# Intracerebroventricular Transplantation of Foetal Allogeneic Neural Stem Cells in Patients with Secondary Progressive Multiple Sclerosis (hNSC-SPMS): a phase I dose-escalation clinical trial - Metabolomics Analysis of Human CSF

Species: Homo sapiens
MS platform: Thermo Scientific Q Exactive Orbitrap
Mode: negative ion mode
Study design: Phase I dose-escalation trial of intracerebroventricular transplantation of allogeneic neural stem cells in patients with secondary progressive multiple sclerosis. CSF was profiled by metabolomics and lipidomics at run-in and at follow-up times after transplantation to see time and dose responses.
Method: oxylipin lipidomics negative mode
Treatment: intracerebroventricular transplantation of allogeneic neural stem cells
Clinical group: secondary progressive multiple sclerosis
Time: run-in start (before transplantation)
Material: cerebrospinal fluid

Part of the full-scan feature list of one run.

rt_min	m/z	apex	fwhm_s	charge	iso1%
1.80	379.9062	2.2e4	3	-	-
1.80	160.0872	2.1e4	14	-	-
1.80	160.0619	2.0e4	9	-	-
1.80	253.9552	6.2e4	60	-	-
1.80	200.0825	2.1e4	13	-	-
1.81	204.0887	2.9e4	26	-	-
1.82	124.0505	2.0e5	69	-	-
1.82	159.0668	1.4e5	34	-	-
1.82	135.0554	9.1e4	67	-	-
1.82	215.0930	8.0e4	72	-	-
1.82	228.0890	3.3e4	23	-	-
1.82	117.0447	2.7e4	38	-	-
1.82	196.9714	2.4e4	14	-	-
1.82	217.0727	2.4e4	20	-	-
1.82	259.1201	3.7e4	65	-	-
1.82	183.0665	3.2e4	45	-	-
1.82	237.0993	3.1e4	25	-	-
1.82	176.0459	2.7e4	24	-	-
1.82	242.1047	2.6e4	26	-	-
1.83	144.0558	8.2e4	67	-	-
1.83	119.0603	5.4e4	72	-	-
1.83	235.1201	5.1e4	66	-	-
1.83	231.1250	3.7e4	66	-	-
1.83	206.0819	3.4e4	6	-	-
1.83	135.0666	3.2e4	59	-	-
1.83	213.0773	3.2e4	46	-	-
1.83	199.0620	2.4e4	26	-	-
1.84	125.0709	2.0e5	65	-	-
1.84	121.0508	1.6e5	34	-	-
1.84	107.0351	1.3e5	26	-	-
1.84	176.0823	1.1e5	68	-	-
1.84	163.0869	7.5e4	69	-	-
1.84	221.1042	6.2e4	64	-	-
1.84	219.1249	3.9e4	61	-	-
1.84	260.1156	2.7e4	26	-	-
1.84	210.0781	2.6e4	16	-	-
1.84	263.1517	2.4e4	20	-	-
1.84	245.1042	3.8e4	68	-	-
1.84	121.0589	2.7e4	34	-	-
1.84	213.0254	2.2e4	15	-	-
1.84	175.8610	2.1e4	14	-	-
1.85	147.9203	6.1e4	99	-	-
1.85	218.1045	3.1e4	45	-	-
1.85	177.1026	2.7e4	24	-	-
1.85	184.0622	2.4e4	16	-	-
1.85	169.0508	2.4e4	16	-	-
1.85	286.9700	2.2e4	7	-	-
1.86	132.0557	2.4e5	67	1	8
1.86	164.0822	1.9e5	68	-	-
1.86	203.0934	1.2e5	66	-	-
1.86	171.0669	1.1e5	32	-	-
1.86	133.0510	1.1e5	30	-	-
1.86	146.0715	9.5e4	67	-	-
1.86	107.0432	8.6e4	65	-	-
1.86	202.0982	5.9e4	64	-	-
1.86	186.0779	5.9e4	21	-	-
1.86	131.0605	4.9e4	66	-	-
1.86	134.0713	4.7e4	68	-	-
1.86	165.0773	4.6e4	26	-	-
1.86	230.1046	4.4e4	64	-	-
1.86	131.0432	2.6e4	27	-	-
1.86	328.9042	2.3e4	29	-	-
1.86	175.0870	2.3e4	29	-	-
1.86	131.0354	1.6e5	26	-	-
1.86	193.9262	9.0e4	80	-	-
1.86	105.0446	8.0e4	71	-	-
1.86	156.0559	4.7e4	32	-	-
1.86	198.0781	3.7e4	30	-	-
1.86	231.0884	3.2e4	34	-	-
1.86	140.0819	3.1e4	65	-	-
1.86	165.0548	2.5e4	3	-	-
1.86	227.0039	2.2e4	2	-	-
1.86	209.0666	2.2e4	12	-	-
1.87	225.0074	2.2e5	4	-	-
1.87	147.0667	1.2e5	30	-	-
1.88	191.0933	1.1e5	65	-	-
1.88	229.1092	7.7e4	41	-	-
1.88	204.1139	5.2e4	65	-	-
1.88	244.1204	3.8e4	61	-	-
1.88	179.0931	3.8e4	67	-	-
1.88	232.1202	3.5e4	56	-	-
1.88	226.0067	3.0e4	2	-	-
1.88	212.0937	2.8e4	16	-	-
1.88	108.0555	2.7e4	52	-	-
1.88	190.9493	2.6e4	35	-	-
1.88	237.1357	2.1e4	6	-	-
1.88	217.1092	1.0e5	65	-	-
1.88	161.0825	4.3e4	30	-	-
1.88	136.8935	4.0e4	66	-	-
1.88	190.0729	3.2e4	28	-	-
1.88	258.1361	2.7e4	13	-	-
1.89	205.1091	1.0e5	62	-	-
1.89	200.0935	3.0e4	30	-	-
1.89	207.1247	2.6e4	15	-	-
1.89	190.0981	9.3e4	66	-	-
1.89	118.9257	7.8e4	64	-	-
1.89	255.0876	2.0e4	3	-	-
1.90	275.1516	2.7e4	55	-	-
1.91	176.0922	4.1e4	65	-	-
1.91	273.1352	3.1e4	54	-	-
1.91	192.1138	4.6e4	64	-	-
1.91	249.1358	3.2e4	62	-	-
1.93	243.0182	6.1e4	4	-	-
1.94	157.0861	1.6e5	12	-	-
1.94	225.0739	2.6e4	4	-	-
1.94	152.9672	2.0e4	2	-	-
1.95	131.0354	7.8e4	4	-	-
1.95	147.9567	3.4e4	83	-	-
1.95	178.9932	2.0e4	13	-	-
1.95	144.9225	4.7e4	101	-	-
1.96	225.8972	2.2e4	15	-	-
1.97	224.0313	6.2e4	5	-	-
1.97	397.8888	2.4e4	22	-	-
1.97	117.9275	2.9e5	150	-	-
1.98	187.9412	2.5e4	89	-	-
1.99	335.9607	2.2e4	12	-	-
2.01	216.8535	4.0e4	80	-	-
2.01	231.9315	3.2e4	145	-	-
2.01	369.9605	2.2e4	6	-	-
2.03	118.9315	2.7e4	64	-	-
2.03	273.0984	4.0e4	22	-	-
2.05	191.9467	4.4e4	133	-	-
2.05	174.8865	2.8e4	36	-	-
2.05	288.0895	2.7e4	2	-	-
2.05	154.9953	2.6e4	63	-	-
2.05	245.9833	2.0e4	10	-	-
2.05	316.9482	2.9e4	81	-	-
2.05	229.0689	2.6e4	77	-	-
2.05	257.9137	2.2e4	16	-	-
2.07	165.0186	5.0e4	36	-	-
2.07	297.1346	4.5e4	8	-	-
2.08	343.1402	3.2e4	5	-	-
2.09	118.9257	7.3e4	5	-	-
2.09	224.0928	2.9e4	20	-	-
2.09	171.9461	2.3e4	83	-	-
2.09	141.0911	2.2e4	29	-	-
2.11	249.9783	1.3e5	9	-	-
2.11	226.9972	3.4e4	37	-	-
2.11	144.0446	2.7e4	38	-	-
2.11	543.2815	2.2e4	2	-	-
2.14	223.3758	2.2e4	2	-	-
2.15	299.9348	1.6e5	6	-	-
2.15	307.9843	1.4e5	6	1	10
2.15	355.9875	8.3e4	6	-	-
2.15	310.9632	6.5e4	6	-	-
2.15	289.9061	6.0e4	5	-	-
2.15	359.9462	5.2e4	5	-	-
2.15	321.9999	3.8e4	6	-	-
2.15	349.9172	3.2e4	5	-	-
2.15	271.1191	2.8e4	34	-	-
2.15	197.0817	2.5e4	42	-	-
2.15	264.9660	2.3e5	4	-	-
2.15	281.0101	1.4e5	4	-	-
2.15	382.0055	1.2e5	3	1	23
2.15	407.9844	6.4e4	4	-	-
2.15	278.9944	5.8e4	4	-	-
2.15	267.9641	4.5e4	4	-	-
2.15	499.9495	4.5e4	4	-	-
2.15	261.1356	3.9e4	74	-	-
2.15	326.9257	3.0e4	4	-	-
2.15	306.9309	2.5e4	2	-	-
2.15	329.1610	2.5e4	22	-	-
2.15	227.2015	2.1e4	24	-	-
2.15	167.0706	2.1e4	54	-	-
2.16	211.0460	2.5e5	3	-	-
2.16	431.9615	2.0e5	4	1	21
2.16	307.9479	1.4e5	5	-	-
2.16	451.9883	9.7e4	3	1	31
2.16	310.9315	8.4e4	4	-	-
2.16	419.9776	8.3e4	3	1	26
2.16	220.9755	7.6e4	4	-	-
2.16	243.1238	7.0e4	11	-	-
2.16	355.0473	6.3e4	3	-	-
2.16	254.9369	6.1e4	5	-	-
2.16	375.0535	5.6e4	3	-	-
2.16	308.9306	4.7e4	3	-	-
2.16	304.9327	4.5e4	3	-	-
2.16	241.1085	4.3e4	36	-	-
2.16	307.9321	4.2e4	3	-	-
2.16	381.0266	3.0e4	3	-	-
2.16	299.1502	2.9e4	23	-	-
2.16	441.9593	2.8e4	2	-	-
2.16	255.1242	2.8e4	29	-	-
2.16	335.8887	2.8e4	5	-	-
2.16	212.0453	2.7e4	2	-	-
2.16	496.0146	2.6e4	3	-	-
2.16	315.1453	2.6e4	21	-	-
2.16	305.9690	2.5e4	2	-	-
2.16	312.9347	2.4e4	2	-	-
2.16	345.1558	2.3e4	7	-	-
2.16	125.0596	2.0e4	13	-	-
2.16	324.9254	2.0e4	2	-	-
2.17	255.0108	2.1e5	4	-	-
2.17	253.0151	7.7e4	4	-	-
2.17	247.9632	6.8e4	6	-	-
2.17	301.9318	5.9e4	6	-	-
2.17	227.0156	5.6e4	4	-	-
2.17	227.0925	5.2e4	20	-	-
2.17	223.9738	4.4e4	3	-	-
2.17	291.9032	3.6e4	5	-	-
2.17	307.9686	3.6e4	5	-	-
2.17	155.0705	3.5e4	50	-	-
2.17	225.1130	3.1e4	26	-	-
2.17	229.0114	2.3e4	3	-	-
2.17	127.0390	4.1e4	81	-	-
2.17	265.9656	3.1e4	4	-	-
2.17	279.0309	3.0e4	5	-	-
2.17	256.9336	2.1e4	3	-	-
2.17	287.1507	2.0e4	28	-	-
2.18	541.2660	1.5e5	3	1	33
2.18	311.9606	3.4e4	8	-	-
2.18	211.0974	3.3e4	31	-	-
2.18	285.1347	2.8e4	23	-	-
2.18	155.1068	2.8e4	21	-	-
2.18	345.9587	2.3e4	5	-	-
2.19	281.9686	6.6e4	7	-	-
2.19	257.1034	4.4e4	23	-	-
2.19	169.0500	2.3e4	47	-	-
2.20	168.9886	2.7e4	15	-	-
2.20	292.9869	2.3e4	42	-	-
2.20	422.0709	4.0e4	2	-	-
2.20	407.2080	3.6e4	2	-	-
2.21	183.1020	3.3e4	55	-	-
2.21	185.0997	3.3e4	2	-	-
2.21	348.0338	2.8e4	3	-	-
2.22	118.9257	7.8e4	10	-	-
2.22	286.9700	3.4e4	82	-	-
2.22	224.0124	3.0e4	2	-	-
2.22	199.0219	2.9e4	52	-	-
2.23	138.0186	7.0e4	5	-	-
2.24	275.1509	2.1e4	5	-	-
2.24	539.2502	1.0e5	3	1	30
2.24	263.0088	2.8e4	59	-	-
2.24	214.1446	2.2e4	5	-	-
2.24	313.1662	2.0e4	33	-	-
2.25	459.9993	4.1e4	3	-	-
2.25	324.9917	2.6e4	2	-	-
2.25	269.1398	2.0e4	13	-	-
2.26	277.0158	2.3e5	3	-	-
2.26	535.9969	1.9e5	2	1	42
2.26	329.9273	1.9e5	3	-	-
2.26	339.9560	1.8e5	3	1	10
2.26	242.0378	1.8e5	3	1	10
2.26	226.0065	1.6e5	3	-	-
2.26	243.0357	1.6e5	3	-	-
2.26	287.0447	1.5e5	3	-	-
2.26	227.0042	1.1e5	3	-	-
2.26	485.9778	1.1e5	3	-	-
2.26	279.0128	1.0e5	3	-	-
2.26	331.9243	8.5e4	3	-	-
2.26	291.0161	8.3e4	3	-	-
2.26	343.9620	8.0e4	3	-	-
2.26	311.0029	6.6e4	3	-	-
2.26	340.9647	5.9e4	3	-	-
2.26	296.9588	5.7e4	2	-	-
2.26	309.0142	5.1e4	3	-	-
2.26	331.0710	4.2e4	2	-	-
2.26	367.9009	4.0e4	3	-	-
2.26	285.0036	3.8e4	2	-	-
2.26	145.9298	3.7e4	43	-	-
2.26	283.0862	3.3e4	2	-	-
2.26	298.9542	3.2e4	2	-	-
2.26	278.0148	3.2e4	2	-	-
2.26	323.9617	2.9e4	1	-	-
2.26	297.9561	2.8e4	2	-	-
2.26	330.9260	2.7e4	2	-	-
2.26	283.1190	2.4e4	19	-	-
2.26	172.1052	2.4e4	26	-	-
2.26	179.9356	2.4e4	55	-	-
2.26	104.9267	2.3e4	55	-	-
2.26	288.0442	2.0e4	2	-	-
2.26	187.0970	2.4e5	15	1	12
2.26	223.3753	1.4e5	3	-	-
2.26	222.6790	9.6e4	3	-	-
2.26	207.9308	5.0e4	59	-	-
2.26	209.0789	4.7e4	14	-	-
2.26	365.9039	4.7e4	3	-	-
2.26	222.6839	4.4e4	4	-	-
2.26	507.9596	4.2e4	3	-	-
2.26	153.0912	3.5e4	17	-	-
2.26	331.0091	3.0e4	2	-	-
2.26	335.9609	3.0e4	8	-	-
2.26	185.0423	3.0e4	75	-	-
2.26	333.9333	2.5e4	2	-	-
2.27	235.9444	8.0e4	56	-	-
2.27	125.0960	2.6e4	17	-	-
2.27	183.8972	2.0e4	39	-	-
2.28	166.9235	4.0e4	87	-	-
2.28	179.0707	2.8e4	90	-	-
2.29	409.2235	3.1e4	2	-	-
2.29	169.0610	2.1e4	6	-	-
2.29	171.1019	2.2e5	30	-	-
2.29	253.9552	4.6e4	55	-	-
2.29	239.0902	3.1e4	18	-	-
2.30	525.2706	2.2e4	2	-	-
2.30	149.0598	2.1e4	27	-	-
2.31	243.0878	3.4e4	4	-	-
2.31	283.1555	2.1e4	19	-	-
2.32	506.0370	9.1e4	3	1	27
2.32	406.0210	8.5e4	3	1	22
2.32	150.9877	7.4e4	3	-	-
2.32	364.0217	6.5e4	3	-	-
2.32	351.1305	5.9e4	3	-	-
2.32	341.0648	5.2e4	3	-	-
2.32	361.0236	5.1e4	3	-	-
2.32	576.1163	4.9e4	2	-	-
2.32	385.9635	4.0e4	3	-	-
2.32	487.1829	3.2e4	2	-	-
2.32	395.9921	2.9e4	3	-	-
2.32	480.0586	2.4e4	2	-	-
2.32	556.0563	2.2e4	2	-	-
2.32	279.1095	2.0e4	2	-	-
2.32	297.0752	3.0e5	3	1	10
2.32	405.1920	6.8e4	2	-	-
2.32	259.0828	5.5e4	5	-	-
2.32	329.1761	4.8e4	2	-	-
2.32	261.5389	4.8e4	2	-	-
2.32	323.0544	4.3e4	4	-	-
2.32	303.1454	4.3e4	4	-	-
2.32	363.0240	3.7e4	3	-	-
2.32	387.9606	3.4e4	3	-	-
2.32	329.0736	3.2e4	3	-	-
2.32	298.0758	2.6e4	2	-	-
2.32	305.0885	2.6e4	6	-	-
2.32	365.0192	2.3e4	2	-	-
2.32	404.0416	2.2e4	3	-	-
2.32	432.0091	2.2e4	2	-	-
2.33	301.0059	1.5e5	4	-	-
2.33	232.9978	5.8e4	140	-	-
2.33	302.0053	3.6e4	3	-	-
2.33	282.9948	2.8e4	3	-	-
2.33	303.0031	2.2e4	2	-	-
2.33	528.0193	2.0e4	2	-	-
2.34	300.0255	8.2e4	4	-	-
2.34	118.9256	6.6e4	12	-	-
2.34	301.0234	6.6e4	4	-	-
2.34	353.0139	3.0e4	3	-	-
2.34	148.9488	2.7e4	55	-	-
2.34	164.9304	2.7e4	54	-	-
2.34	153.0548	2.2e4	15	-	-
2.34	292.9955	2.1e4	2	-	-
2.34	189.9564	2.6e4	57	-	-
2.34	170.8325	2.1e4	9	-	-
2.36	257.1396	5.1e4	18	-	-
2.37	407.2078	2.3e5	2	1	24
2.37	331.1919	3.8e4	2	-	-
2.37	397.1780	2.5e4	2	-	-
2.38	245.1396	3.1e4	17	-	-
2.38	335.9167	2.3e4	64	-	-
2.38	481.2448	2.2e4	2	-	-
2.39	287.9418	2.1e4	47	-	-
2.39	305.1147	2.0e4	2	-	-
2.40	411.1583	2.1e5	5	1	23
2.40	428.0929	2.5e4	4	-	-
2.40	333.9633	3.4e4	56	-	-
2.41	465.2132	2.3e4	3	-	-
2.41	200.9487	2.3e4	55	-	-
2.41	541.2659	2.0e4	2	-	-
2.42	232.9884	3.5e4	71	-	-
2.42	145.9662	2.4e4	41	-	-
2.42	756.0742	2.2e4	3	-	-
2.42	182.9208	2.0e4	52	-	-
2.42	535.9969	3.0e5	2	1	37
2.42	226.0065	2.0e5	3	-	-
2.42	242.0377	1.8e5	3	-	-
2.42	291.0161	1.4e5	3	-	-
2.42	223.3747	1.4e5	2	-	-
2.42	277.0158	1.4e5	3	-	-
2.42	227.0042	1.4e5	3	-	-
2.42	243.0357	1.3e5	3	-	-
2.42	222.6794	1.1e5	2	-	-
2.42	375.9328	1.1e5	3	-	-
2.42	365.9039	1.1e5	3	1	21
2.42	485.9779	8.4e4	3	1	24
2.42	331.0091	8.4e4	3	-	-
2.42	343.9620	8.3e4	3	-	-
2.42	340.9640	6.3e4	3	-	-
2.42	279.0128	5.4e4	3	-	-
2.42	283.0862	4.4e4	2	-	-
2.42	383.9826	4.0e4	3	-	-
2.42	507.9594	3.2e4	3	-	-
2.42	329.9272	3.1e4	3	-	-
2.42	355.0286	3.0e4	2	-	-
2.42	342.9642	2.9e4	2	-	-
2.42	344.9605	2.3e4	2	-	-
2.43	385.9618	9.2e4	3	1	20
2.43	357.0078	8.7e4	3	-	-
2.43	287.0448	7.8e4	3	-	-
2.43	235.9260	7.6e4	65	-	-
2.43	377.9296	4.8e4	3	-	-
2.43	309.0141	4.5e4	2	-	-
2.43	331.0711	3.3e4	2	-	-
2.43	459.9993	2.6e4	3	-	-
2.43	174.0013	2.2e4	65	-	-
2.43	300.0255	1.2e5	3	-	-
2.43	301.0235	8.5e4	3	-	-
2.43	269.0343	2.1e4	2	-	-
2.44	242.9435	6.7e4	143	-	-
2.44	353.0140	3.6e4	2	-	-
2.45	270.0788	1.7e5	2	1	20
